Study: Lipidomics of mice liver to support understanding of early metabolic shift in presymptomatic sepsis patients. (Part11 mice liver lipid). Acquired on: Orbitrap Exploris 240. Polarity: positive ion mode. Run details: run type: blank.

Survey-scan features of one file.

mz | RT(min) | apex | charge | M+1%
453.344 | 19.74 | 7.1e4 | - | -
821.602 | 19.75 | 7.4e4 | - | -
784.575 | 19.77 | 1.1e5 | - | -
798.927 | 19.77 | 8.1e4 | - | -
734.527 | 19.77 | 7.0e4 | - | -
876.531 | 19.77 | 6.6e4 | - | -
320.960 | 19.77 | 5.5e4 | - | -
894.664 | 19.78 | 1.0e5 | - | -
775.065 | 19.78 | 6.9e4 | - | -
573.359 | 19.78 | 6.0e4 | - | -
834.615 | 19.78 | 5.8e4 | - | -
1072.794 | 19.78 | 5.7e4 | - | -
791.588 | 19.79 | 9.9e4 | - | -
549.416 | 19.79 | 9.1e4 | - | -
848.628 | 19.79 | 7.9e4 | - | -
934.028 | 19.80 | 8.0e4 | - | -
663.166 | 19.80 | 7.8e4 | - | -
875.986 | 19.80 | 6.9e4 | - | -
726.533 | 19.80 | 6.7e4 | - | -
985.232 | 19.81 | 1.2e5 | - | -
820.602 | 19.81 | 8.1e4 | - | -
795.583 | 19.81 | 6.3e4 | - | -
983.714 | 19.81 | 5.7e4 | - | -
297.204 | 19.82 | 6.3e4 | - | -
865.528 | 19.82 | 5.5e4 | - | -
861.631 | 19.82 | 5.4e4 | - | -
869.648 | 19.83 | 8.7e4 | - | -
736.041 | 19.83 | 8.4e4 | - | -
747.883 | 19.83 | 7.9e4 | - | -
413.266 | 19.83 | 6.5e4 | - | -
477.302 | 19.83 | 6.2e4 | - | -
852.625 | 19.83 | 6.0e4 | - | -
352.246 | 19.83 | 5.9e4 | - | -
237.083 | 19.83 | 5.7e4 | - | -
777.576 | 19.84 | 1.1e5 | - | -
590.551 | 19.84 | 1.0e5 | - | -
656.494 | 19.84 | 6.9e4 | - | -
695.519 | 19.84 | 6.5e4 | - | -
717.523 | 19.84 | 6.4e4 | - | -
839.624 | 19.85 | 1.5e5 | - | -
665.499 | 19.85 | 1.4e5 | - | -
933.694 | 19.85 | 8.3e4 | - | -
956.708 | 19.85 | 6.7e4 | - | -
719.855 | 19.85 | 5.7e4 | - | -
801.587 | 19.86 | 1.3e5 | - | -
914.347 | 19.86 | 1.2e5 | - | -
818.276 | 19.86 | 7.8e4 | - | -
701.409 | 19.86 | 7.8e4 | - | -
565.762 | 19.86 | 7.0e4 | - | -
614.818 | 19.86 | 6.5e4 | - | -
673.414 | 19.86 | 6.1e4 | - | -
766.560 | 19.86 | 5.4e4 | - | -
953.041 | 19.87 | 6.7e4 | - | -
333.300 | 19.87 | 6.7e4 | - | -
746.560 | 19.89 | 9.5e4 | - | -
659.481 | 19.89 | 6.9e4 | - | -
768.563 | 19.89 | 6.6e4 | - | -
322.210 | 19.89 | 6.4e4 | - | -
806.592 | 19.89 | 5.9e4 | - | -
798.595 | 19.90 | 1.2e5 | - | -
855.970 | 19.90 | 8.1e4 | - | -
905.659 | 19.90 | 7.1e4 | - | -
964.782 | 19.90 | 6.5e4 | - | -
804.582 | 19.90 | 6.0e4 | - | -
601.374 | 19.90 | 6.0e4 | - | -
490.870 | 19.90 | 5.9e4 | - | -
983.715 | 19.91 | 7.5e4 | - | -
876.638 | 19.91 | 6.8e4 | - | -
285.154 | 19.91 | 6.4e4 | - | -
879.644 | 19.91 | 5.6e4 | - | -
762.893 | 19.91 | 5.6e4 | - | -
573.359 | 19.92 | 7.8e4 | - | -
551.345 | 19.92 | 5.8e4 | - | -
1048.803 | 19.92 | 5.4e4 | - | -
521.830 | 19.92 | 5.4e4 | - | -
775.565 | 19.93 | 9.7e4 | - | -
972.722 | 19.93 | 5.6e4 | - | -
251.047 | 19.94 | 7.2e4 | - | -
624.236 | 19.95 | 7.4e4 | - | -
565.855 | 19.95 | 5.7e4 | - | -
658.478 | 19.95 | 5.3e4 | - | -
893.545 | 19.96 | 8.2e4 | - | -
956.706 | 19.96 | 7.5e4 | - | -
788.578 | 19.96 | 6.3e4 | - | -
380.337 | 19.96 | 6.3e4 | - | -
748.052 | 19.96 | 5.6e4 | - | -
740.885 | 19.97 | 6.6e4 | - | -
1013.749 | 19.98 | 9.2e4 | - | -
646.737 | 19.98 | 6.1e4 | - | -
1008.732 | 19.98 | 5.9e4 | - | -
1101.315 | 20.00 | 6.3e4 | - | -
440.358 | 20.01 | 2.0e5 | - | -
803.589 | 20.01 | 9.9e4 | - | -
628.464 | 20.01 | 7.3e4 | - | -
991.734 | 20.01 | 7.2e4 | - | -
631.393 | 20.01 | 6.9e4 | - | -
1024.620 | 20.01 | 5.8e4 | - | -
414.868 | 20.01 | 5.7e4 | - | -
566.096 | 20.01 | 5.5e4 | - | -
760.058 | 20.02 | 7.8e4 | - | -
934.030 | 20.02 | 5.8e4 | - | -
329.005 | 20.02 | 5.7e4 | - | -
743.546 | 20.03 | 1.2e5 | - | -
832.606 | 20.03 | 9.4e4 | - | -
875.318 | 20.03 | 6.6e4 | - | -
709.824 | 20.03 | 5.4e4 | - | -
1043.772 | 20.04 | 7.5e4 | - | -
675.759 | 20.04 | 6.3e4 | - | -
211.144 | 20.04 | 5.7e4 | - | -
340.931 | 20.04 | 5.3e4 | - | -
811.603 | 20.05 | 1.2e5 | - | -
559.425 | 20.05 | 6.9e4 | - | -
406.121 | 20.06 | 1.1e5 | - | -
914.678 | 20.06 | 9.1e4 | - | -
876.636 | 20.06 | 9.0e4 | - | -
789.078 | 20.06 | 5.6e4 | - | -
953.377 | 20.06 | 5.4e4 | - | -
483.409 | 20.07 | 9.5e4 | - | -
701.860 | 20.07 | 9.5e4 | - | -
894.661 | 20.07 | 7.9e4 | - | -
521.830 | 20.07 | 7.8e4 | - | -
770.565 | 20.07 | 6.0e4 | - | -
1130.335 | 20.08 | 6.5e4 | - | -
651.866 | 20.08 | 6.2e4 | - | -
821.602 | 20.08 | 5.4e4 | - | -
643.151 | 20.09 | 1.1e5 | - | -
776.573 | 20.09 | 8.8e4 | - | -
691.506 | 20.09 | 7.9e4 | - | -
558.857 | 20.09 | 6.2e4 | - | -
875.985 | 20.09 | 5.9e4 | - | -
389.337 | 20.09 | 5.6e4 | - | -
758.557 | 20.09 | 5.5e4 | - | -
301.142 | 20.11 | 7.3e4 | - | -
801.588 | 20.11 | 7.3e4 | - | -
378.900 | 20.11 | 7.1e4 | - | -
762.559 | 20.11 | 6.7e4 | - | -
273.167 | 20.11 | 6.2e4 | - | -
549.860 | 20.11 | 5.9e4 | - | -
698.515 | 20.11 | 5.9e4 | - | -
571.430 | 20.11 | 5.7e4 | - | -
699.798 | 20.11 | 5.6e4 | - | -
861.630 | 20.11 | 5.6e4 | - | -
601.472 | 20.11 | 5.5e4 | - | -
628.195 | 20.11 | 5.5e4 | - | -
933.693 | 20.12 | 8.4e4 | - | -
835.616 | 20.12 | 7.1e4 | - | -
585.109 | 20.12 | 5.9e4 | - | -
298.347 | 20.12 | 5.8e4 | - | -
578.939 | 20.12 | 5.8e4 | - | -
868.646 | 20.13 | 1.5e5 | - | -
614.409 | 20.13 | 5.9e4 | - | -
543.842 | 20.14 | 7.5e4 | - | -
972.721 | 20.14 | 7.0e4 | - | -
760.821 | 20.14 | 6.6e4 | - | -
672.526 | 20.14 | 6.2e4 | - | -
755.554 | 20.14 | 5.9e4 | - | -
805.493 | 20.15 | 9.0e4 | - | -
682.512 | 20.15 | 6.9e4 | - | -
984.727 | 20.16 | 1.0e5 | - | -
777.235 | 20.16 | 7.6e4 | - | -
853.625 | 20.16 | 6.4e4 | - | -
1100.813 | 20.16 | 5.9e4 | - | -
529.414 | 20.16 | 5.7e4 | - | -
496.384 | 20.16 | 5.5e4 | - | -
661.495 | 20.17 | 9.5e4 | - | -
806.596 | 20.17 | 7.1e4 | - | -
726.532 | 20.17 | 6.9e4 | - | -
770.852 | 20.17 | 6.8e4 | - | -
718.532 | 20.17 | 6.6e4 | - | -
784.573 | 20.17 | 6.5e4 | - | -
725.529 | 20.17 | 6.2e4 | - | -
772.065 | 20.17 | 5.9e4 | - | -
685.205 | 20.17 | 5.6e4 | - | -
840.626 | 20.18 | 1.0e5 | - | -
847.619 | 20.18 | 9.6e4 | - | -
674.504 | 20.18 | 9.4e4 | - | -
735.874 | 20.18 | 7.4e4 | 3 | 74
719.536 | 20.18 | 6.7e4 | - | -
1076.764 | 20.18 | 6.7e4 | - | -
778.583 | 20.19 | 1.4e5 | - | -
927.688 | 20.19 | 1.1e5 | - | -
991.734 | 20.19 | 8.0e4 | - | -
765.061 | 20.19 | 7.7e4 | - | -
833.607 | 20.19 | 6.2e4 | - | -
983.716 | 20.19 | 6.2e4 | - | -
716.519 | 20.20 | 1.2e5 | 1 | 41
796.582 | 20.20 | 6.5e4 | - | -
614.449 | 20.20 | 5.4e4 | - | -
585.443 | 20.22 | 9.7e4 | - | -
838.614 | 20.22 | 7.2e4 | - | -
972.389 | 20.23 | 7.5e4 | - | -
753.219 | 20.23 | 5.8e4 | - | -
1034.678 | 20.24 | 1.3e5 | - | -
735.538 | 20.24 | 8.5e4 | - | -
956.708 | 20.24 | 7.2e4 | - | -
321.263 | 20.24 | 6.7e4 | - | -
777.576 | 20.25 | 9.2e4 | - | -
837.622 | 20.25 | 9.1e4 | - | -
673.493 | 20.25 | 6.5e4 | - | -
738.043 | 20.25 | 5.4e4 | - | -
1071.791 | 20.26 | 7.1e4 | - | -
875.318 | 20.26 | 6.1e4 | - | -
825.604 | 20.26 | 6.0e4 | - | -
551.345 | 20.26 | 5.5e4 | - | -
743.545 | 20.27 | 1.2e5 | - | -
911.665 | 20.27 | 9.9e4 | - | -
762.821 | 20.27 | 9.1e4 | - | -
934.029 | 20.27 | 7.3e4 | - | -
757.557 | 20.27 | 6.7e4 | - | -
719.290 | 20.27 | 6.2e4 | - | -
553.459 | 20.27 | 5.9e4 | - | -
494.441 | 20.27 | 5.9e4 | - | -
536.166 | 20.27 | 5.6e4 | - | -
709.824 | 20.27 | 5.4e4 | - | -
778.915 | 20.28 | 1.4e5 | - | -
686.505 | 20.28 | 8.3e4 | - | -
740.885 | 20.28 | 6.4e4 | - | -
587.868 | 20.28 | 5.8e4 | - | -
500.379 | 20.28 | 5.4e4 | - | -
687.506 | 20.29 | 1.1e5 | - | -
760.550 | 20.29 | 8.6e4 | - | -
759.673 | 20.29 | 8.6e4 | - | -
478.844 | 20.29 | 7.6e4 | - | -
1101.815 | 20.29 | 6.9e4 | - | -
320.960 | 20.29 | 6.2e4 | - | -
477.301 | 20.30 | 7.0e4 | - | -
857.632 | 20.30 | 6.8e4 | - | -
934.681 | 20.30 | 6.7e4 | - | -
333.300 | 20.30 | 6.6e4 | - | -
879.644 | 20.30 | 5.8e4 | - | -
768.564 | 20.31 | 8.6e4 | - | -
788.579 | 20.31 | 8.0e4 | - | -
991.734 | 20.31 | 6.5e4 | - | -
573.359 | 20.31 | 5.9e4 | - | -
705.520 | 20.32 | 6.7e4 | - | -
742.674 | 20.32 | 6.5e4 | - | -
792.086 | 20.32 | 6.4e4 | - | -
875.985 | 20.32 | 6.0e4 | - | -
859.627 | 20.32 | 5.8e4 | - | -
694.839 | 20.32 | 5.4e4 | - | -
549.860 | 20.34 | 6.5e4 | - | -
453.343 | 20.34 | 6.3e4 | - | -
573.440 | 20.34 | 5.6e4 | - | -
1020.698 | 20.35 | 1.0e5 | - | -
832.606 | 20.35 | 7.4e4 | - | -
723.582 | 20.35 | 6.9e4 | - | -
301.142 | 20.35 | 6.5e4 | - | -
848.627 | 20.36 | 8.4e4 | - | -
717.441 | 20.36 | 6.5e4 | - | -
734.528 | 20.36 | 5.6e4 | - | -
354.895 | 20.37 | 6.3e4 | - | -
1048.802 | 20.37 | 6.0e4 | - | -
585.109 | 20.37 | 5.3e4 | - | -
769.897 | 20.38 | 6.9e4 | - | -
803.589 | 20.39 | 9.2e4 | - | -
573.852 | 20.39 | 8.0e4 | - | -
835.617 | 20.39 | 6.9e4 | - | -
615.454 | 20.39 | 6.0e4 | - | -
709.021 | 20.40 | 6.2e4 | - | -
497.424 | 20.40 | 6.0e4 | - | -
294.939 | 20.41 | 2.2e5 | - | -
820.603 | 20.41 | 7.2e4 | - | -
808.593 | 20.41 | 7.0e4 | - | -
608.385 | 20.41 | 5.5e4 | - | -
642.479 | 20.42 | 1.0e5 | - | -
733.546 | 20.42 | 9.9e4 | - | -
710.520 | 20.42 | 8.4e4 | - | -
876.531 | 20.42 | 7.0e4 | - | -
837.623 | 20.42 | 6.8e4 | - | -
701.599 | 20.42 | 6.4e4 | - | -
755.554 | 20.42 | 6.4e4 | - | -
565.855 | 20.42 | 6.3e4 | - | -
322.210 | 20.42 | 5.3e4 | - | -
510.400 | 20.43 | 7.4e4 | - | -
631.393 | 20.43 | 5.9e4 | - | -
1021.700 | 20.43 | 5.7e4 | - | -
740.555 | 20.45 | 1.4e5 | - | -
765.572 | 20.45 | 8.8e4 | - | -
447.346 | 20.45 | 7.9e4 | - | -
714.527 | 20.45 | 7.6e4 | - | -
595.371 | 20.45 | 6.0e4 | - | -
729.034 | 20.45 | 5.8e4 | - | -
759.899 | 20.46 | 1.1e5 | - | -
301.142 | 20.46 | 7.6e4 | - | -
793.580 | 20.46 | 5.8e4 | - | -
846.623 | 20.46 | 5.5e4 | - | -
237.083 | 20.46 | 5.5e4 | - | -
781.582 | 20.47 | 1.7e5 | - | -
636.479 | 20.47 | 1.1e5 | - | -
232.897 | 20.47 | 9.7e4 | - | -
666.002 | 20.47 | 9.4e4 | - | -
765.061 | 20.47 | 7.7e4 | - | -
699.798 | 20.47 | 7.1e4 | - | -
895.333 | 20.47 | 6.9e4 | - | -
937.571 | 20.47 | 6.3e4 | - | -
754.552 | 20.47 | 6.1e4 | - | -
818.593 | 20.48 | 8.9e4 | - | -
991.735 | 20.48 | 7.6e4 | - | -
412.853 | 20.48 | 6.7e4 | - | -
891.649 | 20.48 | 5.7e4 | - | -
352.246 | 20.48 | 5.4e4 | - | -
753.560 | 20.49 | 1.3e5 | - | -
792.576 | 20.49 | 9.6e4 | - | -
682.514 | 20.49 | 9.4e4 | - | -
439.382 | 20.49 | 8.6e4 | - | -
776.573 | 20.49 | 8.5e4 | 2 | 66
513.322 | 20.49 | 7.4e4 | - | -
769.897 | 20.49 | 5.9e4 | - | -
243.942 | 20.50 | 2.5e5 | - | -
701.410 | 20.50 | 8.4e4 | - | -
1042.771 | 20.50 | 7.9e4 | - | -
875.987 | 20.50 | 7.5e4 | - | -
659.480 | 20.50 | 5.8e4 | - | -
425.364 | 20.50 | 5.4e4 | - | -
757.557 | 20.51 | 1.0e5 | - | -
772.568 | 20.51 | 9.3e4 | - | -
1063.785 | 20.51 | 6.3e4 | - | -
964.781 | 20.51 | 6.2e4 | - | -
603.453 | 20.51 | 6.1e4 | - | -
724.538 | 20.52 | 1.1e5 | - | -
229.109 | 20.52 | 1.1e5 | - | -
818.275 | 20.52 | 6.6e4 | - | -
1100.813 | 20.52 | 5.9e4 | - | -
259.916 | 20.52 | 5.5e4 | - | -
759.568 | 20.53 | 2.1e5 | - | -
514.395 | 20.53 | 1.4e5 | - | -
695.022 | 20.53 | 1.4e5 | - | -
832.607 | 20.53 | 1.1e5 | - | -
786.576 | 20.53 | 1.0e5 | - | -
820.499 | 20.53 | 9.6e4 | - | -
607.960 | 20.53 | 9.2e4 | - | -
791.587 | 20.53 | 8.8e4 | - | -
578.437 | 20.53 | 8.7e4 | - | -
469.393 | 20.53 | 7.6e4 | - | -
628.464 | 20.53 | 7.3e4 | - | -
705.520 | 20.53 | 7.2e4 | - | -
481.872 | 20.53 | 6.2e4 | - | -
952.703 | 20.53 | 6.1e4 | - | -
464.431 | 20.53 | 6.0e4 | - | -
608.386 | 20.53 | 5.6e4 | - | -
437.875 | 20.54 | 1.1e5 | - | -
837.622 | 20.54 | 7.4e4 | - | -
1043.273 | 20.55 | 8.4e4 | - | -
719.536 | 20.55 | 7.8e4 | - | -
557.445 | 20.55 | 6.7e4 | - | -
909.555 | 20.55 | 5.6e4 | - | -
738.042 | 20.55 | 5.5e4 | - | -
820.602 | 20.55 | 5.4e4 | - | -
515.892 | 20.57 | 1.1e5 | - | -
743.546 | 20.57 | 9.1e4 | - | -
833.607 | 20.57 | 6.0e4 | - | -
779.248 | 20.58 | 1.2e5 | - | -
817.943 | 20.58 | 9.8e4 | - | -
801.587 | 20.58 | 8.1e4 | - | -
663.166 | 20.58 | 7.4e4 | - | -
557.348 | 20.58 | 5.8e4 | - | -
908.552 | 20.59 | 1.3e5 | - | -
604.790 | 20.59 | 9.7e4 | - | -
895.332 | 20.59 | 9.2e4 | - | -
767.561 | 20.59 | 9.0e4 | - | -
965.714 | 20.59 | 7.7e4 | - | -
740.221 | 20.60 | 1.4e5 | - | -
598.453 | 20.60 | 1.1e5 | - | -
636.980 | 20.60 | 9.1e4 | - | -
898.666 | 20.60 | 8.9e4 | - | -
643.819 | 20.60 | 6.8e4 | - | -
709.824 | 20.60 | 6.6e4 | - | -
726.531 | 20.60 | 6.5e4 | - | -
211.144 | 20.60 | 5.9e4 | - | -
847.618 | 20.61 | 1.1e5 | - | -
746.561 | 20.61 | 8.4e4 | - | -
765.063 | 20.61 | 7.9e4 | - | -
558.857 | 20.61 | 5.3e4 | - | -
695.521 | 20.62 | 8.2e4 | - | -
731.036 | 20.62 | 7.5e4 | - | -
834.615 | 20.62 | 7.5e4 | - | -
735.537 | 20.62 | 6.8e4 | - | -
484.348 | 20.62 | 5.7e4 | - | -
372.244 | 20.63 | 1.8e5 | - | -
753.564 | 20.63 | 1.0e5 | - | -
817.276 | 20.63 | 9.3e4 | - | -
798.929 | 20.63 | 8.0e4 | - | -
821.602 | 20.63 | 7.7e4 | - | -
764.894 | 20.63 | 7.6e4 | - | -
477.302 | 20.63 | 7.2e4 | - | -
762.821 | 20.63 | 7.0e4 | - | -
385.179 | 20.63 | 5.4e4 | - | -
796.583 | 20.64 | 9.7e4 | - | -
914.679 | 20.64 | 8.5e4 | - | -
972.723 | 20.64 | 6.4e4 | - | -
876.638 | 20.64 | 6.3e4 | - | -
796.083 | 20.64 | 5.7e4 | - | -
516.374 | 20.64 | 5.7e4 | - | -
614.484 | 20.65 | 2.1e5 | - | -
1007.725 | 20.65 | 1.1e5 | 1 | 57
765.573 | 20.65 | 8.7e4 | - | -
776.572 | 20.65 | 8.0e4 | - | -
784.243 | 20.65 | 7.2e4 | - | -
793.581 | 20.65 | 6.8e4 | - | -
675.507 | 20.65 | 5.9e4 | - | -
